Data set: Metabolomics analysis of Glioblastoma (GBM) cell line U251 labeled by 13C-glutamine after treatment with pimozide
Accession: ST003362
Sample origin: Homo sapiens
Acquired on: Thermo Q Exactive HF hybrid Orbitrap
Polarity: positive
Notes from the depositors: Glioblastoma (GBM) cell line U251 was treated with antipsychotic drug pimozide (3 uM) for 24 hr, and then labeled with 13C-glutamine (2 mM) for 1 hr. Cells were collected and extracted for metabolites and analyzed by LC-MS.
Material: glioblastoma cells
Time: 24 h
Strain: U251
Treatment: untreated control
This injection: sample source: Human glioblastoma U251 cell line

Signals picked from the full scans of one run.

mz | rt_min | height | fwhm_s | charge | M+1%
228.097 | 1.62 | 5.2e6 | 1 | - | -
162.050 | 1.62 | 2.5e6 | 1 | - | -
243.157 | 1.62 | 2.1e6 | 1 | - | -
194.048 | 1.63 | 4.0e6 | 1 | - | -
282.119 | 1.63 | 2.2e6 | 1 | - | -
266.074 | 1.63 | 2.0e6 | 1 | - | -
287.136 | 1.63 | 1.4e6 | 1 | - | -
229.118 | 1.63 | 1.7e7 | 1 | 1 | 11
160.133 | 1.63 | 1.6e7 | 1 | 1 | 9
245.113 | 1.63 | 4.5e6 | 1 | - | -
277.102 | 1.63 | 4.2e6 | 1 | - | -
189.087 | 1.63 | 3.5e6 | 1 | - | -
163.053 | 1.63 | 3.0e6 | 1 | - | -
79.021 | 1.63 | 2.6e6 | 1 | - | -
255.097 | 1.63 | 2.4e6 | 1 | - | -
686.093 | 1.63 | 2.1e6 | 1 | - | -
285.155 | 1.63 | 1.8e6 | 1 | - | -
176.037 | 1.63 | 1.6e6 | 1 | - | -
118.086 | 1.63 | 6.5e8 | 1 | 1 | 6
72.081 | 1.63 | 1.6e8 | 1 | 1 | 4
204.123 | 1.63 | 1.3e8 | 1 | 1 | 10
112.050 | 1.63 | 2.4e7 | 1 | 1 | 3
664.114 | 1.63 | 2.4e7 | 1 | 1 | 28
244.092 | 1.63 | 2.3e7 | 1 | 1 | 10
146.092 | 1.63 | 2.1e7 | 1 | 1 | 6
167.092 | 1.63 | 1.9e7 | 1 | 1 | 6
136.061 | 1.63 | 1.8e7 | 1 | 1 | 5
130.086 | 1.63 | 1.7e7 | 1 | 1 | 6
141.066 | 1.63 | 8.1e6 | 1 | 1 | 7
157.097 | 1.63 | 8.0e6 | 1 | 1 | 7
487.177 | 1.63 | 6.8e6 | 1 | 1 | 22
158.117 | 1.63 | 4.6e6 | 1 | - | -
224.128 | 1.63 | 3.8e6 | 1 | 1 | 16
178.086 | 1.63 | 3.6e6 | 1 | - | -
219.133 | 1.63 | 3.2e6 | 1 | - | -
361.183 | 1.63 | 2.8e6 | 1 | - | -
119.083 | 1.63 | 2.2e6 | 1 | - | -
156.102 | 1.63 | 2.1e6 | 1 | - | -
186.112 | 1.63 | 2.0e6 | 1 | - | -
329.144 | 1.63 | 2.0e6 | 1 | - | -
189.123 | 1.63 | 1.8e6 | 1 | - | -
203.139 | 1.63 | 1.7e6 | 1 | - | -
348.069 | 1.63 | 1.6e6 | 1 | - | -
371.112 | 1.63 | 1.6e6 | 1 | - | -
176.055 | 1.63 | 1.3e6 | 1 | - | -
146.027 | 1.64 | 6.2e7 | 1 | 1 | 5
332.561 | 1.64 | 2.2e7 | 1 | 2 | 25
192.159 | 1.64 | 1.2e7 | 1 | 1 | 10
229.202 | 1.64 | 4.2e6 | 1 | - | -
100.021 | 1.64 | 3.4e6 | 1 | - | -
256.086 | 1.64 | 3.1e6 | 1 | - | -
551.176 | 1.64 | 2.7e6 | 1 | 1 | 29
162.113 | 1.64 | 1.9e6 | 1 | - | -
150.058 | 1.64 | 1.7e8 | 1 | 1 | 5
133.031 | 1.64 | 4.0e7 | 1 | 1 | 5
104.053 | 1.64 | 7.0e6 | 1 | - | -
168.065 | 1.64 | 4.2e6 | 1 | - | -
102.055 | 1.64 | 2.0e6 | 1 | - | -
251.069 | 1.64 | 1.8e6 | 1 | - | -
308.090 | 1.64 | 6.2e8 | 1 | 1 | 12
313.107 | 1.64 | 1.5e8 | 1 | 1 | 7
620.188 | 1.64 | 1.3e7 | 1 | 1 | 21
311.102 | 1.64 | 7.1e6 | 1 | - | -
312.104 | 1.64 | 5.5e6 | 2 | - | -
179.048 | 1.64 | 3.5e6 | 2 | - | -
625.205 | 1.64 | 1.4e6 | 1 | - | -
615.172 | 1.64 | 2.7e7 | 1 | 1 | 26
148.042 | 1.64 | 2.3e7 | 1 | 1 | 6
242.641 | 1.65 | 2.1e6 | 3 | - | -
233.058 | 1.65 | 1.4e6 | 1 | - | -
77.144 | 1.65 | 1.4e6 | 1 | - | -
330.072 | 1.65 | 6.7e7 | 2 | 1 | 12
335.089 | 1.65 | 1.6e7 | 2 | 1 | 7
637.154 | 1.65 | 8.4e6 | 1 | 1 | 24
346.046 | 1.65 | 6.0e6 | 2 | 1 | 11
642.171 | 1.65 | 4.2e6 | 1 | 1 | 22
351.062 | 1.65 | 1.4e6 | 1 | - | -
76.900 | 1.65 | 1.4e6 | 1 | - | -
184.073 | 1.65 | 2.5e6 | 2 | - | -
121.087 | 1.65 | 1.9e6 | 2 | - | -
156.138 | 1.65 | 1.5e6 | 15 | 1 | 14
241.079 | 1.66 | 8.5e6 | 1 | 1 | 10
219.097 | 1.66 | 6.7e6 | 2 | 1 | 8
352.054 | 1.66 | 6.7e6 | 1 | 1 | 14
258.109 | 1.66 | 2.8e6 | 2 | - | -
194.117 | 1.66 | 2.0e6 | 13 | - | -
257.053 | 1.66 | 1.8e6 | 1 | 1 | 11
357.070 | 1.66 | 1.6e6 | 1 | - | -
374.036 | 1.66 | 1.6e6 | 1 | - | -
215.125 | 1.66 | 1.4e6 | 3 | - | -
129.066 | 1.66 | 1.4e6 | 3 | - | -
132.076 | 1.66 | 1.7e7 | 12 | 1 | 5
229.154 | 1.67 | 2.1e6 | 4 | 1 | 12
102.091 | 1.69 | 3.6e6 | 3 | 1 | 6
80.948 | 1.69 | 2.0e6 | 15 | - | -
123.055 | 1.71 | 8.3e6 | 4 | 1 | 6
136.073 | 1.72 | 4.5e6 | 3 | 1 | 7
114.091 | 1.72 | 4.1e8 | 3 | 1 | 7
227.175 | 1.72 | 1.2e7 | 2 | 1 | 14
236.998 | 1.73 | 1.7e6 | 4 | 1 | 12
215.016 | 1.74 | 1.3e6 | 4 | - | -
100.075 | 1.93 | 2.0e6 | 6 | - | -
130.159 | 2.06 | 1.8e7 | 7 | 1 | 9
195.122 | 2.07 | 1.5e6 | 4 | 1 | 9
339.227 | 2.13 | 2.3e6 | 2 | 1 | 20
60.044 | 2.19 | 3.3e6 | 32 | - | -
149.023 | 2.20 | 1.9e6 | 1 | 1 | 9
173.078 | 2.20 | 1.8e6 | 2 | 1 | 5
151.096 | 2.20 | 1.6e6 | 1 | 1 | 6
223.095 | 2.20 | 1.6e6 | 1 | 1 | 11
209.078 | 2.21 | 1.4e6 | 2 | - | -
181.026 | 2.21 | 1.4e6 | 1 | 1 | 6
123.055 | 2.22 | 1.5e7 | 2 | 1 | 7
150.058 | 2.23 | 7.6e6 | 13 | 1 | 5
133.032 | 2.23 | 1.8e6 | 13 | - | -
244.190 | 2.26 | 3.0e7 | 3 | 1 | 14
226.180 | 2.26 | 2.0e7 | 3 | 1 | 13
266.172 | 2.26 | 1.5e7 | 3 | 1 | 14
282.146 | 2.26 | 3.2e6 | 3 | 1 | 16
61.028 | 2.29 | 2.3e6 | 11 | 1 | 1
146.027 | 2.35 | 3.1e6 | 17 | - | -
148.042 | 2.36 | 1.5e6 | 17 | 1 | 6
204.123 | 2.37 | 7.8e6 | 16 | 1 | 10
129.052 | 2.40 | 2.0e6 | 2 | 1 | 4
252.156 | 2.40 | 2.9e6 | 2 | 1 | 13
230.175 | 2.41 | 4.0e6 | 1 | 1 | 13
212.164 | 2.41 | 3.6e6 | 1 | 1 | 12
246.169 | 2.42 | 3.4e6 | 2 | 1 | 13
198.149 | 2.43 | 4.8e6 | 2 | 1 | 12
216.159 | 2.43 | 3.5e6 | 2 | 1 | 12
238.141 | 2.43 | 3.3e6 | 2 | 1 | 13
122.096 | 2.48 | 1.7e6 | 11 | - | -
170.081 | 2.48 | 9.4e6 | 16 | 1 | 9
308.090 | 2.48 | 3.6e7 | 16 | 1 | 12
330.072 | 2.48 | 5.4e6 | 15 | - | -
335.089 | 2.48 | 1.3e6 | 15 | 1 | 9
313.107 | 2.49 | 8.8e6 | 15 | 1 | 7
156.076 | 2.49 | 4.2e6 | 14 | - | -
232.154 | 2.51 | 2.0e6 | 6 | 1 | 14
188.128 | 3.03 | 4.1e6 | 9 | 1 | 10
210.110 | 3.04 | 5.6e6 | 9 | 1 | 10
170.117 | 3.04 | 6.6e6 | 9 | 1 | 10
142.122 | 3.04 | 1.6e6 | 9 | - | -
136.075 | 3.43 | 5.3e6 | 9 | - | -
123.044 | 3.43 | 2.0e6 | 9 | 1 | 8
86.096 | 3.44 | 1.6e7 | 6 | 1 | 6
132.102 | 3.44 | 8.6e7 | 6 | 1 | 7
182.081 | 3.44 | 3.5e7 | 9 | 1 | 10
165.054 | 3.44 | 5.5e6 | 9 | - | -
322.076 | 3.52 | 7.5e6 | 11 | - | -
344.058 | 3.52 | 1.6e6 | 11 | - | -
156.077 | 3.69 | 5.2e6 | 12 | 1 | 6
170.081 | 3.73 | 1.4e7 | 12 | 1 | 9
132.102 | 3.79 | 1.0e8 | 15 | 1 | 7
86.096 | 3.93 | 1.6e7 | 16 | 1 | 6
349.117 | 3.97 | 2.1e6 | 14 | 1 | 17
170.117 | 4.02 | 1.7e6 | 9 | - | -
210.110 | 4.02 | 1.3e6 | 9 | - | -
307.082 | 4.16 | 1.7e6 | 26 | 2 | 27
182.081 | 4.17 | 3.1e7 | 11 | - | -
165.054 | 4.17 | 4.9e6 | 11 | - | -
123.044 | 4.17 | 1.7e6 | 11 | 1 | 8
136.075 | 4.17 | 4.7e6 | 11 | - | -
183.084 | 4.19 | 3.0e6 | 11 | 1 | 9
130.159 | 4.22 | 2.0e7 | 3 | 1 | 8
246.152 | 4.25 | 4.0e6 | 5 | 1 | 15
246.169 | 4.29 | 1.7e7 | 1 | 1 | 14
176.037 | 4.29 | 2.0e6 | 5 | 1 | 7
462.235 | 4.29 | 2.0e6 | 1 | 1 | 32
244.154 | 4.29 | 1.4e6 | 1 | 1 | 12
230.247 | 4.29 | 1.3e6 | 1 | 1 | 16
232.154 | 4.30 | 5.1e7 | 1 | 1 | 12
122.096 | 4.30 | 1.7e7 | 2 | 1 | 8
274.274 | 4.30 | 2.5e6 | 1 | 1 | 18
102.128 | 4.30 | 7.2e6 | 5 | 1 | 7
218.138 | 4.32 | 5.6e7 | 2 | 1 | 11
246.152 | 4.40 | 2.2e6 | 4 | - | -
322.076 | 4.47 | 7.4e6 | 11 | 1 | 12
344.058 | 4.47 | 1.3e6 | 10 | - | -
192.069 | 4.47 | 1.3e6 | 3 | - | -
105.104 | 4.48 | 1.4e6 | 8 | - | -
204.123 | 4.49 | 1.8e6 | 5 | - | -
104.107 | 4.49 | 3.1e8 | 9 | 1 | 6
60.044 | 4.49 | 2.3e6 | 1 | - | -
146.027 | 4.50 | 1.1e7 | 6 | 1 | 6
86.096 | 4.50 | 1.3e6 | 1 | - | -
786.596 | 4.57 | 4.2e6 | 2 | 1 | 50
758.564 | 4.59 | 3.0e6 | 4 | - | -
61.028 | 4.60 | 6.6e6 | 19 | - | -
759.567 | 4.60 | 1.4e6 | 4 | - | -
760.579 | 4.61 | 4.8e6 | 4 | 1 | 43
732.550 | 4.62 | 4.3e6 | 3 | 1 | 43
734.563 | 4.62 | 1.5e6 | 3 | 1 | 34
60.044 | 4.71 | 3.0e6 | 17 | - | -
562.305 | 4.72 | 1.4e6 | 1 | 1 | 26
575.283 | 4.73 | 2.2e6 | 1 | 1 | 28
636.341 | 4.73 | 1.3e6 | 1 | 1 | 28
290.268 | 4.74 | 1.4e6 | 1 | 1 | 18
190.089 | 4.75 | 2.4e6 | 2 | 1 | 9
703.571 | 4.75 | 1.4e6 | 2 | 1 | 41
